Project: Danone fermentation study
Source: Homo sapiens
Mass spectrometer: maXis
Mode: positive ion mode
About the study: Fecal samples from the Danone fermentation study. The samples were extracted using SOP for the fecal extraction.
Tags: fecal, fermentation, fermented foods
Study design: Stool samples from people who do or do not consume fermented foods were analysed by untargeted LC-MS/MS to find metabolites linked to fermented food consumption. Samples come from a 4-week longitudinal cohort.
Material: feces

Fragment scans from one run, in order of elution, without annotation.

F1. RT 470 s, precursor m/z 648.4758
99.079,0.101 117.091,0.577 165.169,0.079 166.125,0.151 175.133,0.706
204.157,0.130 233.177,0.406 337.104,1.000 338.106,0.124 641.423,0.145

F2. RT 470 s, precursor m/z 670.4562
117.091,0.136 215.147,0.087 233.179,0.062 302.213,0.094 365.136,0.081
667.432,0.060 667.511,0.161 667.978,0.127 668.515,0.134 670.460,1.000

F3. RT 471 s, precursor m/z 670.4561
117.092,0.059 175.133,0.059 186.127,0.050 215.151,0.044 273.188,0.044
667.456,0.102 667.512,0.084 667.974,0.094 668.483,0.094 670.460,1.000

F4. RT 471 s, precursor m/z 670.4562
117.091,0.128 175.133,0.051 186.126,0.073 215.144,0.045 273.694,0.041
365.138,0.052 667.507,0.108 667.984,0.118 668.494,0.078 670.455,1.000

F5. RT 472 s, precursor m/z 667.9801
99.079,0.265 117.091,0.552 186.126,0.361 215.143,0.279 244.165,0.473
273.186,0.484 524.471,0.251 665.439,1.000 666.435,0.314 667.971,0.500

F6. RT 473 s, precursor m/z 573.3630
149.058,0.106 165.020,0.247 183.028,0.177 211.024,0.205 239.015,0.132
257.030,1.000 258.033,0.139 313.089,0.266 443.230,0.202 499.287,0.148

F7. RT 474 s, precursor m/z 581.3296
87.043,0.118 177.017,0.121 305.138,0.068 479.271,0.082 507.244,0.074
578.388,0.080 578.421,0.068 578.658,0.074 579.423,0.106 581.332,1.000

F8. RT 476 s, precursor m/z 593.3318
181.154,0.099 195.050,0.119 199.137,0.108 257.039,0.123 279.234,0.091
282.283,0.106 310.307,0.153 591.419,0.207 591.456,0.147 593.328,1.000

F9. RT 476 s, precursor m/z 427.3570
97.109,0.145 121.066,0.128 121.099,0.208 149.132,0.211 190.034,0.148
205.204,0.264 206.199,0.190 231.214,0.184 425.341,0.208 427.362,1.000

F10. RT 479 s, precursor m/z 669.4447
151.003,0.135 197.007,0.253 243.155,0.108 311.293,0.108 365.138,0.116
666.385,0.125 666.452,0.234 667.443,0.172 667.485,0.174 669.447,1.000

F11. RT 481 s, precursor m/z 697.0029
117.089,0.594 175.152,0.312 215.148,0.435 273.182,0.426 331.234,0.312
389.243,0.450 447.294,0.431 621.422,0.406 695.456,0.327 697.000,1.000

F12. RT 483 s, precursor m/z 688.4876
117.091,1.000 175.132,0.389 186.124,0.618 215.147,0.467 233.174,0.429
244.168,0.469 273.188,0.277 389.256,0.275 447.294,0.390 688.497,0.292

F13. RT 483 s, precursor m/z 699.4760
117.089,0.066 175.133,0.062 215.148,0.042 244.168,0.083 302.209,0.074
311.296,0.070 505.339,0.039 697.006,0.065 697.507,0.082 699.479,1.000

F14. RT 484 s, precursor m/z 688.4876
117.092,1.000 157.102,0.246 157.118,0.252 175.134,0.665 186.126,0.310
215.146,0.703 233.173,0.255 244.168,0.738 389.252,0.271 679.461,0.312

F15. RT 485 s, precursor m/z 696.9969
117.089,0.739 175.135,1.000 215.148,0.398 233.174,0.356 273.186,0.483
447.298,0.452 505.334,0.353 688.482,0.395 688.988,0.533 696.999,0.743

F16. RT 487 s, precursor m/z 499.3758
201.095,0.051 215.166,0.045 330.310,0.046 362.257,0.075 465.386,0.049
466.384,0.071 483.737,0.046 496.572,0.164 497.391,0.135 499.381,1.000

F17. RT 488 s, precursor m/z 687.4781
89.061,0.445 115.074,1.000 117.089,0.399 214.146,0.495 243.158,0.414
313.200,0.409 397.219,0.581 415.236,0.611 685.445,0.414 685.499,0.606

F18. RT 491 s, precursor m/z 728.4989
87.042,0.057 117.093,0.117 244.170,0.069 724.964,0.061 725.404,0.076
725.489,0.061 726.028,0.171 726.412,0.057 726.526,0.238 728.501,1.000

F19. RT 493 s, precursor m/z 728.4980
117.094,0.060 175.132,0.039 186.125,0.047 215.151,0.046 273.188,0.034
447.295,0.048 725.471,0.037 726.015,0.099 726.523,0.111 728.503,1.000

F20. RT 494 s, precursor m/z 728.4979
117.091,0.075 186.125,0.053 215.148,0.049 244.167,0.046 273.188,0.043
679.453,0.043 725.469,0.052 726.021,0.168 726.525,0.219 728.497,1.000

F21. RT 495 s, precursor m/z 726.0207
115.075,0.315 117.091,0.275 157.122,0.190 175.133,0.414 447.294,0.223
722.593,0.327 723.393,1.000 724.404,0.354 724.468,0.309 726.021,0.692

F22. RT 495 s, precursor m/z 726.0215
117.090,0.196 175.136,0.263 215.143,0.156 244.168,0.155 447.297,0.153
679.464,0.159 723.394,1.000 724.409,0.359 724.473,0.296 726.022,0.465

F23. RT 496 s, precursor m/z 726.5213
117.092,0.285 175.132,0.279 273.188,0.264 302.209,0.286 717.512,0.252
723.392,0.925 724.388,0.269 724.472,0.324 724.983,0.246 726.525,1.000

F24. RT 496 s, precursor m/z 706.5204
99.080,0.512 117.091,1.000 137.109,0.358 175.134,0.614 204.156,0.628
233.176,0.655 262.195,0.358 315.027,0.389 365.144,0.328 702.952,0.430

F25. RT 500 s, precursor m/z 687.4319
179.035,0.642 223.025,0.419 225.038,0.584 251.020,0.347 297.025,0.899
315.034,1.000 371.101,0.431 427.157,0.685 483.225,0.426 613.360,0.587

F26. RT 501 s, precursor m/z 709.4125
175.132,0.020 337.103,0.023 365.135,0.038 651.329,0.029 653.352,0.061
654.355,0.043 706.463,0.020 707.400,0.461 707.479,0.028 709.416,1.000

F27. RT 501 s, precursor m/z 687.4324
179.036,0.423 205.016,0.212 223.023,0.237 225.040,0.238 297.025,1.000
315.034,0.376 371.106,0.220 427.159,0.410 483.228,0.269 613.360,0.458

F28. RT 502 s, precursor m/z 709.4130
99.080,0.033 117.088,0.029 365.134,0.086 523.219,0.027 579.274,0.032
653.350,0.055 706.486,0.033 707.398,0.416 707.482,0.049 709.413,1.000

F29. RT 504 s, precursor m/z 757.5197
99.080,0.033 117.093,0.060 175.135,0.038 215.146,0.036 244.169,0.038
273.187,0.030 505.341,0.033 755.041,0.168 755.545,0.174 757.521,1.000

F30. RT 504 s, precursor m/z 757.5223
117.090,0.060 215.145,0.036 244.167,0.036 273.186,0.026 447.301,0.024
505.334,0.034 747.026,0.028 755.041,0.159 755.550,0.131 757.520,1.000

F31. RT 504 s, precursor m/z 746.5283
99.079,0.294 115.076,0.389 117.091,1.000 175.134,0.571 186.125,0.626
215.146,0.472 233.175,0.364 244.169,0.414 273.187,0.395 563.383,0.263

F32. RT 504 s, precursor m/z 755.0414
101.096,0.199 117.090,0.319 175.132,0.247 215.146,0.252 233.174,0.216
302.208,0.229 389.259,0.220 505.332,0.205 563.378,0.192 755.037,1.000

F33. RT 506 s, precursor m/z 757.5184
117.091,0.041 175.133,0.035 215.146,0.029 244.167,0.029 273.187,0.030
302.212,0.026 754.517,0.033 755.043,0.170 755.545,0.140 757.520,1.000

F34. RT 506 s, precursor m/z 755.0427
117.091,0.359 175.133,0.218 215.148,0.260 233.176,0.185 244.167,0.236
273.185,0.190 505.335,0.230 563.380,0.179 679.458,0.179 755.038,1.000

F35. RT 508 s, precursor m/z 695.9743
87.043,0.905 101.067,0.163 203.134,0.185 229.139,0.255 287.189,0.175
416.328,0.151 675.439,0.157 692.481,0.289 693.498,0.406 695.981,1.000

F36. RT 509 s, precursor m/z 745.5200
81.032,0.444 101.096,0.492 117.091,1.000 175.132,0.741 186.124,0.660
244.164,0.468 273.191,0.549 389.248,0.529 584.488,0.521 742.496,0.444

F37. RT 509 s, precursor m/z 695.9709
87.043,0.884 101.061,0.169 117.092,0.278 175.133,0.195 200.126,0.199
258.162,0.225 693.501,0.348 693.991,0.222 694.452,0.275 695.978,1.000

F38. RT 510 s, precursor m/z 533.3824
149.059,0.039 186.128,0.047 281.295,0.044 282.280,0.149 310.309,0.043
411.360,0.070 414.277,0.047 529.917,0.048 531.385,0.301 533.383,1.000

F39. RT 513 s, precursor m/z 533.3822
76.936,0.013 100.119,0.015 152.071,0.015 181.099,0.013 262.259,0.022
282.282,0.077 291.336,0.014 380.978,0.017 531.399,0.094 533.382,1.000

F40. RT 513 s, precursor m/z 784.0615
117.091,0.398 175.134,0.312 260.241,0.449 389.251,0.314 588.537,0.463
750.579,0.431 751.591,0.267 780.454,0.286 781.583,0.312 784.062,1.000

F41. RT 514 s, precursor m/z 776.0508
117.090,0.921 157.122,0.246 175.133,1.000 186.124,0.537 215.145,0.451
233.177,0.443 244.166,0.548 273.189,0.320 447.295,0.429 563.386,0.284

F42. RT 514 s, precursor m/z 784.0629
117.090,0.342 175.134,0.337 260.238,0.409 447.296,0.280 563.378,0.314
588.535,0.274 750.585,0.440 781.581,0.477 782.093,0.284 784.067,1.000

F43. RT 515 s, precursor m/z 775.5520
117.091,1.000 175.133,0.827 186.124,0.423 215.147,0.452 233.176,0.400
244.167,0.651 273.186,0.532 389.252,0.384 447.293,0.397 505.335,0.369

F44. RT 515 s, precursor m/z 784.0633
117.090,0.194 175.134,0.201 243.211,0.196 260.238,0.195 447.294,0.233
563.374,0.226 588.542,0.206 621.421,0.202 781.591,0.287 784.066,1.000

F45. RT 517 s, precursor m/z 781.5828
117.091,0.969 175.135,0.500 244.168,0.491 447.296,0.455 505.336,0.621
563.379,0.431 621.413,0.538 679.464,0.475 779.453,1.000 781.590,0.626

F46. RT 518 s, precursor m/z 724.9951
87.044,0.755 99.080,0.284 115.074,0.205 117.092,0.697 175.132,0.426
233.176,0.303 721.508,0.245 722.486,0.283 723.490,0.264 724.999,1.000

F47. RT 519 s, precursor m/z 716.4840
87.044,1.000 117.089,0.400 145.089,0.219 203.125,0.212 233.175,0.199
244.167,0.171 261.172,0.202 429.287,0.204 552.483,0.209 696.552,0.186

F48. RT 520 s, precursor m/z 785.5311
117.090,0.173 244.166,0.130 365.134,0.240 447.288,0.129 505.334,0.154
621.418,0.135 679.456,0.112 783.050,0.171 783.555,0.217 785.530,1.000

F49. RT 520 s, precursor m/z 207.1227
124.085,0.083 125.072,0.080 145.087,0.053 148.088,0.303 149.060,0.044
165.114,0.881 166.094,0.291 166.115,0.119 189.133,0.053 207.125,1.000

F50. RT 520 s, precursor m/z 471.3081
109.108,0.053 157.064,0.042 190.168,0.042 221.137,0.065 261.175,0.055
353.260,0.060 433.312,0.042 468.393,0.140 469.368,0.142 471.313,1.000

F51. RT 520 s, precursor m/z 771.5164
87.043,0.312 115.074,0.265 117.090,0.293 175.135,0.330 185.119,0.211
233.175,0.219 445.275,0.205 769.041,0.198 769.540,0.251 771.518,1.000

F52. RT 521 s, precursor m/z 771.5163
87.043,0.127 99.080,0.124 117.090,0.183 186.125,0.167 215.147,0.160
233.175,0.122 273.186,0.143 769.040,0.319 769.547,0.322 771.515,1.000

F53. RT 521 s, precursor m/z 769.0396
87.045,0.688 117.088,0.581 233.176,0.540 260.234,0.436 447.288,0.288
588.531,0.406 748.509,0.386 749.502,0.375 766.552,0.312 769.043,1.000

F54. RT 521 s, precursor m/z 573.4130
159.119,0.036 317.174,1.000 318.181,0.087 319.188,0.056 337.102,0.050
365.141,0.043 571.363,0.054 571.395,0.070 571.441,0.118 573.417,0.610

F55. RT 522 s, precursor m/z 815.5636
99.080,0.048 115.075,0.042 117.091,0.113 175.132,0.068 233.179,0.043
365.133,0.064 525.354,0.044 813.085,0.169 813.594,0.190 815.563,1.000

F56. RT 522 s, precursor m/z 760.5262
87.042,0.719 117.090,0.661 200.122,0.519 229.144,0.460 258.168,0.428
756.511,0.666 757.000,1.000 757.511,0.682 758.020,0.818 758.534,0.415

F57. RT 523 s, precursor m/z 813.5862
117.090,0.416 186.124,0.253 233.175,0.324 267.184,0.223 447.293,0.230
737.501,0.274 809.482,0.402 810.477,0.326 810.602,0.254 813.588,1.000

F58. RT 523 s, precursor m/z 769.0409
87.044,0.369 175.131,0.294 260.234,0.215 621.415,0.244 737.490,0.228
748.526,0.366 765.541,0.188 766.512,0.259 766.549,0.255 769.038,1.000

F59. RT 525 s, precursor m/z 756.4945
81.031,0.046 87.044,0.201 200.122,0.046 337.103,0.502 338.107,0.137
733.490,0.054 753.499,0.052 754.022,0.401 754.518,0.322 756.495,1.000

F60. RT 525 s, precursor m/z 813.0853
117.091,0.284 175.134,0.231 233.174,0.173 389.251,0.155 505.335,0.156
563.376,0.180 679.463,0.199 737.505,0.170 810.612,0.154 813.086,1.000

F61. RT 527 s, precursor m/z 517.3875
149.094,0.013 195.140,0.027 212.138,0.012 233.115,0.376 234.120,0.070
235.130,0.118 236.140,0.017 514.520,0.014 515.361,0.166 517.387,1.000

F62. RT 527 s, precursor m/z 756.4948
87.044,0.146 200.125,0.070 337.106,0.328 338.110,0.051 517.387,0.047
733.494,0.050 754.013,0.242 754.518,0.340 754.576,0.057 756.497,1.000

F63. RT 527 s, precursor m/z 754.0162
87.043,0.559 229.143,0.156 337.106,0.945 338.106,0.301 733.482,0.151
733.994,0.204 751.479,0.151 751.547,0.488 752.034,0.257 754.022,1.000

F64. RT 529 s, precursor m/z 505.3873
184.887,0.047 197.084,0.033 277.146,0.043 439.405,0.039 501.232,0.038
503.111,0.039 503.286,0.259 503.339,0.105 503.444,0.042 505.385,1.000

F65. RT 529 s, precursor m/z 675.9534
157.122,0.090 337.106,0.462 365.138,1.000 366.143,0.200 417.227,0.074
537.489,0.115 672.972,0.178 673.471,0.415 673.971,0.143 675.944,0.573

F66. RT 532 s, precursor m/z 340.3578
88.077,0.017 102.091,0.021 105.032,0.048 163.074,0.049 242.151,0.015
295.188,0.013 321.328,0.013 338.108,0.165 338.347,0.044 340.358,1.000

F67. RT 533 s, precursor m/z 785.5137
87.044,0.258 117.089,0.045 157.126,0.049 200.122,0.101 203.128,0.070
365.137,0.054 762.503,0.091 783.035,0.318 783.545,0.330 785.513,1.000

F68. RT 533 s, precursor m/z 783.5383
87.043,1.000 145.089,0.152 233.181,0.119 341.194,0.128 762.503,0.136
763.012,0.162 780.563,0.152 781.056,0.200 781.569,0.169 783.537,0.790

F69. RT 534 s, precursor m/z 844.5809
99.080,0.037 117.089,0.057 233.174,0.028 365.134,0.026 505.332,0.040
737.491,0.031 841.568,0.032 842.105,0.165 842.604,0.129 844.584,1.000

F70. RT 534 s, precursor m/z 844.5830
87.043,0.028 99.080,0.023 117.091,0.051 447.298,0.028 795.557,0.024
834.089,0.022 841.594,0.047 842.105,0.202 842.609,0.215 844.584,1.000

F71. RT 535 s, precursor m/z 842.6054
117.091,0.161 175.134,0.264 186.123,0.135 389.253,0.143 447.294,0.137
505.337,0.133 679.464,0.158 737.504,0.196 839.618,0.189 842.608,1.000

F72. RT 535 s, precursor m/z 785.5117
81.030,0.051 87.044,0.168 203.130,0.038 229.144,0.063 762.506,0.059
764.005,0.035 781.585,0.036 783.038,0.289 783.540,0.400 785.517,1.000

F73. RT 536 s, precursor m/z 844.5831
447.293,0.027 505.336,0.020 563.373,0.026 679.461,0.024 737.501,0.024
795.541,0.022 841.599,0.025 842.106,0.169 842.605,0.189 844.584,1.000

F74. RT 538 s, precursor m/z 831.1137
117.091,1.000 175.134,0.644 186.125,0.524 233.176,0.517 244.167,0.530
273.190,0.569 302.208,0.406 447.296,0.472 505.337,0.392 679.459,0.380

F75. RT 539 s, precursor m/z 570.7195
273.193,0.069 283.286,0.219 311.312,0.088 312.319,0.131 319.185,0.067
389.251,0.074 563.374,0.093 567.563,0.204 568.575,0.081 570.718,1.000

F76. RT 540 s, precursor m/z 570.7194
117.095,0.058 157.107,0.056 282.280,0.118 283.284,0.225 284.288,0.132
311.315,0.136 312.319,0.110 567.571,0.183 568.577,0.066 570.718,1.000

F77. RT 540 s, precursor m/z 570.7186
267.179,0.092 282.278,0.126 283.284,0.274 284.285,0.108 300.311,0.103
311.315,0.281 312.322,0.153 319.189,0.073 567.577,0.324 570.720,1.000

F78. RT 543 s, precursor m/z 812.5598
81.032,0.310 87.043,0.855 117.090,0.195 203.129,0.330 365.138,0.160
791.535,0.365 792.033,0.281 809.583,0.292 810.084,0.267 812.559,1.000

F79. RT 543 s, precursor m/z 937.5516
649.296,0.030 677.281,0.034 751.350,0.074 765.568,0.055 807.412,0.090
808.413,0.033 825.421,0.055 881.493,0.068 935.534,0.437 937.547,1.000

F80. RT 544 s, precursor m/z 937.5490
251.125,0.031 395.025,0.051 677.284,0.031 695.292,0.029 751.353,0.056
779.414,0.029 807.424,0.058 881.481,0.064 935.537,0.206 937.553,1.000

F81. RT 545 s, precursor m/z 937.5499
251.125,0.020 395.020,0.026 751.340,0.025 807.413,0.039 808.422,0.016
881.484,0.041 933.675,0.027 935.535,0.162 935.634,0.020 937.550,1.000

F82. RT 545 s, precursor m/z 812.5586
81.030,0.204 87.043,0.662 117.091,0.208 175.135,0.296 203.128,0.165
791.533,0.355 792.039,0.272 809.591,0.312 810.082,0.198 812.556,1.000

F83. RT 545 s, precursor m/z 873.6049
117.093,0.070 175.132,0.044 389.251,0.035 563.378,0.037 621.415,0.033
679.454,0.036 870.627,0.037 871.124,0.196 871.631,0.195 873.604,1.000

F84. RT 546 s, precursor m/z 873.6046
117.089,0.029 175.134,0.031 505.337,0.028 563.374,0.028 679.463,0.025
870.125,0.027 870.610,0.032 871.126,0.221 871.628,0.302 873.604,1.000

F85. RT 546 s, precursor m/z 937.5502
677.284,0.029 695.292,0.031 751.350,0.035 765.572,0.040 779.445,0.027
807.413,0.066 808.415,0.026 881.482,0.049 935.531,0.118 937.550,1.000

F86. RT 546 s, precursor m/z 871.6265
117.092,0.102 175.133,0.242 233.175,0.195 505.333,0.096 563.373,0.106
679.462,0.139 737.503,0.146 869.629,0.189 870.111,0.151 871.628,1.000

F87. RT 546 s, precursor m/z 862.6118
99.080,0.250 117.091,1.000 157.122,0.270 175.134,0.480 186.124,0.331
215.147,0.387 233.177,0.319 273.188,0.318 505.333,0.271 737.507,0.262

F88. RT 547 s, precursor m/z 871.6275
117.091,0.231 175.131,0.196 233.176,0.172 447.299,0.163 505.338,0.152
563.379,0.168 679.454,0.254 868.649,0.172 870.118,0.161 871.632,1.000

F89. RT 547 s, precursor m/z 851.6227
101.094,0.285 108.085,0.319 117.092,0.938 157.125,0.234 175.134,0.991
233.174,1.000 262.195,0.304 291.218,0.308 407.307,0.214 849.595,0.206

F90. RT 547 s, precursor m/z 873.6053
117.091,0.031 175.133,0.022 563.382,0.027 621.417,0.029 679.455,0.027
737.503,0.023 870.622,0.022 871.128,0.204 871.630,0.232 873.605,1.000

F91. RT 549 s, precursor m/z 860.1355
117.091,1.000 175.134,0.670 215.146,0.660 244.168,0.673 273.188,0.677
447.295,0.492 505.334,0.490 563.379,0.462 621.419,0.561 858.583,0.579

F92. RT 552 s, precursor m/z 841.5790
81.030,0.147 87.043,0.790 117.089,0.105 233.175,0.117 820.553,0.411
821.052,0.154 838.606,0.219 839.108,0.101 839.587,0.104 841.581,1.000

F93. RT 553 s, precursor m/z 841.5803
87.044,0.979 200.123,0.165 203.128,0.242 820.552,0.264 821.056,0.315
821.563,0.168 838.603,0.342 839.107,0.184 839.600,0.305 841.581,1.000

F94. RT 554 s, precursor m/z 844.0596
87.043,0.191 117.090,0.055 417.245,0.053 820.550,0.085 821.053,0.076
841.081,0.428 841.577,0.476 841.912,0.060 842.087,0.225 844.059,1.000

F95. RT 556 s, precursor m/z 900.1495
99.079,0.286 117.091,0.316 587.543,0.316 621.413,0.428 737.498,0.254
892.131,0.218 896.657,0.351 897.649,0.360 898.164,0.209 900.144,1.000

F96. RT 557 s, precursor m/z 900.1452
117.091,0.242 175.133,0.139 233.174,0.157 563.386,0.122 679.468,0.177
734.534,0.139 735.543,0.144 896.635,0.136 897.677,0.157 900.145,1.000

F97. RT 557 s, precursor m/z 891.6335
99.080,0.488 117.090,1.000 175.132,0.724 215.150,0.314 233.174,0.691
244.166,0.350 273.190,0.444 302.206,0.415 737.508,0.424 889.655,0.644

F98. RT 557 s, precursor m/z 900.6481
99.081,0.152 117.088,0.216 387.236,0.177 447.291,0.208 505.335,0.166
621.423,0.189 622.421,0.152 737.505,0.237 897.669,0.215 900.648,1.000

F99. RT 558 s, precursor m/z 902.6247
117.090,0.027 233.176,0.034 737.498,0.022 795.543,0.023 898.675,0.027
899.141,0.039 899.631,0.053 900.146,0.212 900.650,0.212 902.625,1.000

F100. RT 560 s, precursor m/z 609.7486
81.031,0.079 117.091,0.051 175.137,0.048 186.125,0.060 215.148,0.048
389.254,0.039 438.286,0.044 505.337,0.043 607.758,0.035 609.749,1.000
